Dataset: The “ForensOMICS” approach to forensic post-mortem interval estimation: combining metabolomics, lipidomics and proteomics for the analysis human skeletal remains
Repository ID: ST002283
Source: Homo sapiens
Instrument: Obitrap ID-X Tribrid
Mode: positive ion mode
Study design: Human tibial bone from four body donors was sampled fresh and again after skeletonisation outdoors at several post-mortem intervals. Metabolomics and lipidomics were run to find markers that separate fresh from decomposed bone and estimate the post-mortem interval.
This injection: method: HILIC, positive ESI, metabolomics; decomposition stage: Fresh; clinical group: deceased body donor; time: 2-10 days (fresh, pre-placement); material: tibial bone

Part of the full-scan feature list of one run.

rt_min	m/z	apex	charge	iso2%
4.07	309.226	6.3e4	-	-
4.07	372.223	5.6e4	-	-
4.08	158.024	2.4e5	-	-
4.09	712.507	1.8e5	-	-
4.09	120.080	7.5e4	-	-
4.09	577.867	6.6e4	-	-
4.10	141.113	1.8e5	-	-
4.10	143.081	1.4e5	-	-
4.10	775.985	1.1e5	-	-
4.10	433.283	1.0e5	-	-
4.11	232.154	4.1e5	-	-
4.11	601.940	4.1e5	1	-
4.11	616.457	3.6e5	-	-
4.11	772.613	2.7e5	1	-
4.11	948.718	2.5e5	-	-
4.11	665.919	2.2e5	-	-
4.11	756.533	2.2e5	-	-
4.11	621.391	2.2e5	-	-
4.11	836.085	2.1e5	-	-
4.11	300.154	1.8e5	-	-
4.11	550.418	1.7e5	-	-
4.11	607.094	1.7e5	-	-
4.11	160.680	1.7e5	-	-
4.11	493.650	1.6e5	-	-
4.11	728.587	1.6e5	-	-
4.11	821.570	1.6e5	2	-
4.11	638.971	1.5e5	-	-
4.11	539.383	1.5e5	-	-
4.11	438.378	1.5e5	-	-
4.11	159.538	1.5e5	-	-
4.11	567.026	1.4e5	3	-
4.11	159.535	1.4e5	-	-
4.11	841.522	1.3e5	-	-
4.11	478.974	1.2e5	-	-
4.11	843.581	1.2e5	-	-
4.11	300.201	1.2e5	-	-
4.11	581.701	1.0e5	-	-
4.11	296.121	1.0e5	-	-
4.11	563.736	1.0e5	-	-
4.11	483.877	9.6e4	-	-
4.11	822.553	9.4e4	-	-
4.11	880.611	9.4e4	-	-
4.11	636.779	9.0e4	-	-
4.11	594.945	8.8e4	-	-
4.11	793.063	8.4e4	-	-
4.11	625.727	7.6e4	-	-
4.11	210.084	7.2e4	-	-
4.11	887.608	7.0e4	-	-
4.11	554.392	6.3e4	-	-
4.11	464.633	6.2e4	-	-
4.11	242.149	5.8e4	-	-
4.12	144.113	1.8e5	-	-
4.12	112.086	1.6e5	-	-
4.12	160.683	1.4e5	-	-
4.12	268.090	8.6e4	-	-
4.12	525.042	6.5e4	-	-
4.12	266.185	6.1e4	-	-
4.16	126.054	3.9e5	-	-
4.16	112.086	1.5e5	-	-
4.16	538.009	1.5e5	-	-
4.16	249.159	1.0e5	-	-
4.16	385.148	8.2e4	-	-
4.16	252.133	7.7e4	-	-
4.16	233.157	6.2e4	-	-
4.16	406.206	6.0e4	-	-
4.16	125.070	5.5e4	-	-
4.17	363.165	9.9e4	-	-
4.17	170.092	8.3e4	-	-
4.18	322.136	8.8e4	-	-
4.18	428.249	8.7e4	-	-
4.18	423.274	6.8e4	-	-
4.18	282.144	5.9e4	-	-
4.19	384.224	8.3e4	-	-
4.19	346.139	7.0e4	-	-
4.20	133.031	3.3e5	-	-
4.20	253.115	2.2e5	-	-
4.20	441.245	1.7e5	-	-
4.20	113.107	1.7e5	-	-
4.20	150.058	1.7e5	-	-
4.20	154.097	1.4e5	-	-
4.20	424.218	1.3e5	-	-
4.20	328.197	1.3e5	-	-
4.20	311.170	1.3e5	-	-
4.20	385.208	1.2e5	-	-
4.20	463.227	9.8e4	-	-
4.20	213.123	7.0e4	-	-
4.20	544.241	6.3e4	-	-
4.20	523.668	5.9e4	-	-
4.20	510.391	5.7e4	-	-
4.21	172.040	8.4e4	-	-
4.22	158.128	1.2e5	-	-
4.22	163.050	5.5e4	-	-
4.23	160.133	1.2e5	-	-
4.23	467.260	8.2e4	-	-
4.25	156.076	1.8e5	-	-
4.25	351.163	1.8e5	1	-
4.25	669.322	1.7e5	1	-
4.25	139.047	1.1e5	-	-
4.25	337.148	1.0e5	-	-
4.25	275.102	9.2e4	-	-
4.25	534.386	8.6e4	-	-
4.25	247.107	5.9e4	-	-
4.25	489.242	1.0e5	1	-
4.25	356.192	7.4e4	-	-
4.26	110.060	8.5e4	-	-
4.26	315.165	6.6e4	-	-
4.27	124.086	2.9e5	-	-
4.27	312.154	1.3e5	-	-
4.27	365.180	9.3e4	-	-
4.28	378.174	1.2e5	-	-
4.28	329.181	9.1e4	-	-
4.28	464.298	6.3e4	3	-
4.28	343.197	6.2e4	-	-
4.29	535.399	3.5e5	-	-
4.29	508.375	1.8e5	1	-
4.29	238.118	7.3e4	-	-
4.29	394.352	6.6e4	-	-
4.29	278.110	6.5e4	-	-
4.29	325.148	5.8e4	-	-
4.30	114.102	1.9e5	-	-
4.30	184.107	1.7e5	-	-
4.30	799.555	1.6e5	-	-
4.30	158.092	1.5e5	-	-
4.30	144.065	1.2e5	-	-
4.30	920.684	1.1e5	-	-
4.30	433.283	1.0e5	-	-
4.30	721.505	9.8e4	-	-
4.30	455.260	8.2e4	-	-
4.30	436.216	7.7e4	-	-
4.30	596.711	6.9e4	-	-
4.30	266.110	6.2e4	-	-
4.30	171.076	6.1e4	-	-
4.30	690.994	6.0e4	-	-
4.30	357.176	5.8e4	-	-
4.30	864.036	5.8e4	-	-
4.31	592.417	1.5e5	-	-
4.31	236.100	1.0e5	-	-
4.31	477.242	6.9e4	-	-
4.31	414.234	6.2e4	-	-
4.31	815.075	5.8e4	-	-
4.31	611.386	5.7e4	-	-
4.32	145.097	2.7e5	-	-
4.32	731.456	1.7e5	1	-
4.32	111.091	1.1e5	-	-
4.32	554.058	8.8e4	3	-
4.32	622.439	8.3e4	-	-
4.32	240.095	8.2e4	-	-
4.32	157.060	8.0e4	-	-
4.32	252.095	7.8e4	-	-
4.32	284.160	7.3e4	-	-
4.32	735.021	6.9e4	-	-
4.32	126.102	6.3e4	-	-
4.33	518.320	1.4e5	-	-
4.33	128.107	8.2e4	-	-
4.33	214.118	6.4e4	-	-
4.36	532.239	1.1e5	1	-
4.38	100.086	1.4e5	-	-
4.39	762.530	1.2e5	1	-
4.39	252.108	1.1e5	-	-
4.39	280.059	9.0e4	-	-
4.39	549.060	8.7e4	-	-
4.39	384.235	7.2e4	-	-
4.39	722.511	5.9e4	-	-
4.40	279.069	3.9e5	1	45
4.40	343.031	3.7e5	1	55
4.40	278.061	2.1e5	-	-
4.40	371.192	1.5e5	1	-
4.40	463.078	9.9e4	-	-
4.40	489.313	9.2e4	-	-
4.40	527.039	9.2e4	-	-
4.40	924.137	6.8e4	-	-
4.41	285.155	1.7e5	-	-
4.42	307.137	2.2e5	-	-
4.42	173.462	2.0e5	-	-
4.42	268.128	1.3e5	-	-
4.42	242.113	8.2e4	-	-
4.43	393.174	6.9e4	-	-
4.43	225.993	5.7e4	-	-
4.45	405.063	7.4e4	-	-
4.47	269.002	9.6e4	-	-
4.47	172.107	5.9e4	-	-
4.48	200.102	3.3e5	1	-
4.48	267.004	2.1e5	-	-
4.48	592.752	1.6e5	3	-
4.48	469.024	1.3e5	-	-
4.48	478.974	1.2e5	-	-
4.48	128.081	1.0e5	-	-
4.48	173.459	8.9e4	-	-
4.48	494.321	8.6e4	-	-
4.48	612.503	7.9e4	-	-
4.48	471.022	7.6e4	-	-
4.48	627.434	7.0e4	-	-
4.48	369.176	6.7e4	-	-
4.48	760.461	6.5e4	-	-
4.48	572.932	6.5e4	-	-
4.48	223.014	6.3e4	-	-
4.49	237.035	3.2e5	-	-
4.49	183.076	3.2e5	-	-
4.49	482.019	2.7e5	1	71
4.49	513.887	1.8e5	-	-
4.49	792.561	1.8e5	-	-
4.49	239.033	1.5e5	-	-
4.49	329.192	1.4e5	-	-
4.49	821.568	1.4e5	-	-
4.49	221.016	1.4e5	-	-
4.49	197.091	1.3e5	-	-
4.49	286.175	1.2e5	-	-
4.49	905.693	1.0e5	-	-
4.49	861.667	9.8e4	-	-
4.49	456.244	9.1e4	-	-
4.49	155.081	8.6e4	-	-
4.49	923.635	8.4e4	1	-
4.49	578.745	8.2e4	-	-
4.49	506.391	7.4e4	-	-
4.49	407.060	6.9e4	-	-
4.49	300.037	6.7e4	-	-
4.49	441.245	6.5e4	-	-
4.49	646.968	6.0e4	-	-
4.50	169.097	6.6e4	-	-
4.51	309.095	8.4e4	-	-
4.52	170.081	4.1e5	1	-
4.52	271.139	3.6e5	1	-
4.52	316.197	1.3e5	-	-
4.52	342.213	7.9e4	-	-
4.53	157.060	1.5e5	-	-
4.54	182.089	1.6e5	-	-
4.54	294.125	7.1e4	-	-
4.54	100.075	6.0e4	-	-
4.54	253.129	5.7e4	-	-
4.55	482.359	2.4e5	-	-
4.55	329.181	1.8e5	-	-
4.55	143.081	1.6e5	-	-
4.55	181.144	1.3e5	-	-
4.55	843.581	1.1e5	-	-
4.55	858.600	9.9e4	-	-
4.55	651.119	7.4e4	-	-
4.55	305.156	7.3e4	-	-
4.55	815.075	6.7e4	-	-
4.55	866.096	5.8e4	-	-
4.56	201.159	1.7e5	-	-
4.56	114.102	7.6e4	-	-
4.57	494.811	1.9e5	-	-
4.57	534.051	1.5e5	-	-
4.57	596.376	1.2e5	-	-
4.57	351.163	1.2e5	-	-
4.57	312.154	8.0e4	-	-
4.57	382.208	6.5e4	-	-
4.57	583.743	6.3e4	-	-
4.59	195.160	1.1e5	-	-
4.61	281.121	1.0e5	-	-
4.61	400.218	9.1e4	-	-
4.62	144.113	2.3e5	-	-
4.62	244.128	1.6e5	-	-
4.62	397.207	8.0e4	-	-
4.63	266.110	1.6e5	-	-
4.63	422.200	1.3e5	1	-
4.63	150.077	1.1e5	-	-
4.64	134.117	1.2e5	-	-
4.65	158.117	9.2e4	-	-
4.65	151.086	5.7e4	-	-
4.66	170.128	2.5e5	-	-
4.66	307.137	1.0e5	-	-
4.66	585.333	8.2e4	-	-
4.66	314.113	5.6e4	-	-
4.67	902.124	1.2e5	-	-
4.67	555.352	1.1e5	-	-
4.67	511.326	1.0e5	-	-
4.67	159.076	8.3e4	-	-
4.67	754.473	7.0e4	-	-
4.67	419.189	6.4e4	-	-
4.67	114.054	5.7e4	-	-
4.69	280.126	9.4e4	-	-
4.69	110.071	8.8e4	-	-
4.69	538.344	7.9e4	-	-
4.69	612.424	6.2e4	-	-
4.70	365.143	1.6e5	-	-
4.71	813.570	4.1e5	2	-
4.71	216.097	3.5e5	-	-
4.71	344.227	3.4e5	-	-
4.71	777.542	3.1e5	-	-
4.71	355.160	3.1e5	1	-
4.71	377.143	2.9e5	1	-
4.71	709.443	2.6e5	-	-
4.71	199.071	2.6e5	-	-
4.71	624.454	2.3e5	-	-
4.71	858.098	2.1e5	-	-
4.71	775.482	2.0e5	1	-
4.71	643.906	1.9e5	-	-
4.71	533.716	1.9e5	-	-
4.71	687.932	1.7e5	-	-
4.71	173.461	1.4e5	-	-
4.71	582.035	1.4e5	-	-
4.71	607.428	1.4e5	-	-
4.71	705.010	1.3e5	-	-
4.71	621.893	1.3e5	-	-
4.71	491.875	1.3e5	-	-
4.71	254.053	1.2e5	-	-
4.71	577.867	1.2e5	2	-
4.71	343.160	1.2e5	-	-
4.71	469.360	1.1e5	2	-
4.71	496.420	1.1e5	-	-
4.71	285.155	1.0e5	-	-
4.71	379.160	1.0e5	-	-
4.71	171.076	9.9e4	-	-
4.71	651.455	9.2e4	-	-
4.71	337.148	8.5e4	-	-
4.71	965.714	8.4e4	-	-
4.71	865.594	8.4e4	-	-
4.71	292.126	8.3e4	-	-
4.71	464.633	8.1e4	-	-
4.71	430.229	7.7e4	-	-
4.71	555.853	7.6e4	-	-
4.71	713.007	7.4e4	-	-
4.71	365.181	7.4e4	-	-
4.71	385.148	7.3e4	-	-
4.71	246.144	7.1e4	-	-
4.71	315.165	7.0e4	-	-
4.71	614.482	7.0e4	-	-
4.71	411.223	6.5e4	-	-
4.71	936.564	6.5e4	-	-
4.71	505.239	6.3e4	-	-
4.71	863.534	6.3e4	1	-
4.71	627.101	6.3e4	-	-
4.71	413.214	6.1e4	-	-
4.71	456.185	6.0e4	-	-
4.71	798.499	6.0e4	-	-
4.71	653.412	6.0e4	-	-
4.71	453.245	5.9e4	-	-
4.71	637.113	5.8e4	-	-
4.72	300.154	7.1e4	-	-
4.73	483.375	1.5e5	-	-
4.73	339.166	1.2e5	-	-
4.73	170.092	9.5e4	-	-
4.73	902.626	6.9e4	-	-
4.74	363.165	2.0e5	1	-
4.74	690.493	1.9e5	-	-
4.74	270.144	1.7e5	-	-
4.74	814.574	1.5e5	-	-
4.74	327.200	1.3e5	-	-
4.74	329.192	1.2e5	-	-
4.74	371.192	9.9e4	-	-
4.74	127.086	9.8e4	-	-
4.74	378.174	9.5e4	-	-
4.74	800.557	9.2e4	-	-
4.74	536.402	8.2e4	-	-
4.74	611.052	8.2e4	-	-
4.74	817.641	7.7e4	-	-
4.74	356.192	7.7e4	-	-
4.74	208.133	7.0e4	-	-
4.74	401.261	7.0e4	-	-
4.74	326.236	6.9e4	-	-
4.74	597.045	6.9e4	-	-
4.74	112.082	6.4e4	-	-
4.74	732.459	6.3e4	-	-
4.76	309.095	7.5e4	-	-
4.76	514.226	6.4e4	-	-
4.77	492.244	3.5e5	1	-
4.78	271.139	2.3e5	-	-
4.78	226.118	1.8e5	-	-
4.78	189.123	1.4e5	-	-
4.78	316.197	1.1e5	-	-
4.78	287.232	6.8e4	-	-
4.79	194.128	3.0e5	-	-
4.79	183.076	1.8e5	-	-
4.80	130.097	1.8e5	-	-
4.82	226.068	8.5e4	-	-
4.83	166.072	2.5e5	-	-
4.83	471.795	8.6e4	-	-
4.83	429.245	5.9e4	-	-
4.84	611.386	6.6e4	-	-
4.86	623.952	4.1e5	-	-
4.86	638.469	3.6e5	-	-
4.86	351.163	3.4e5	-	-
4.86	579.926	3.3e5	-	-
4.86	312.154	2.8e5	-	-
4.86	665.417	2.7e5	2	-
4.86	563.067	2.6e5	-	-
4.86	860.664	2.5e5	-	-
4.86	311.170	2.4e5	-	-
4.86	491.373	2.4e5	-	-
4.86	778.044	2.1e5	-	-
4.86	857.596	2.0e5	-	-
4.86	775.482	2.0e5	2	-
4.86	599.378	2.0e5	-	-
4.86	992.742	1.9e5	-	-
4.86	442.229	1.8e5	1	-
4.86	696.435	1.8e5	1	-
4.86	731.456	1.7e5	2	-
4.86	652.409	1.6e5	-	-
4.86	880.111	1.6e5	2	-
4.86	844.082	1.5e5	-	-
4.86	660.984	1.4e5	-	-
4.86	568.399	1.4e5	-	-
4.86	822.070	1.3e5	2	-
4.86	753.971	1.2e5	-	-
4.86	749.036	1.2e5	-	-
4.86	173.459	1.1e5	-	-
4.86	607.762	1.1e5	-	-
4.86	245.160	1.1e5	-	-
4.86	521.334	1.1e5	-	-
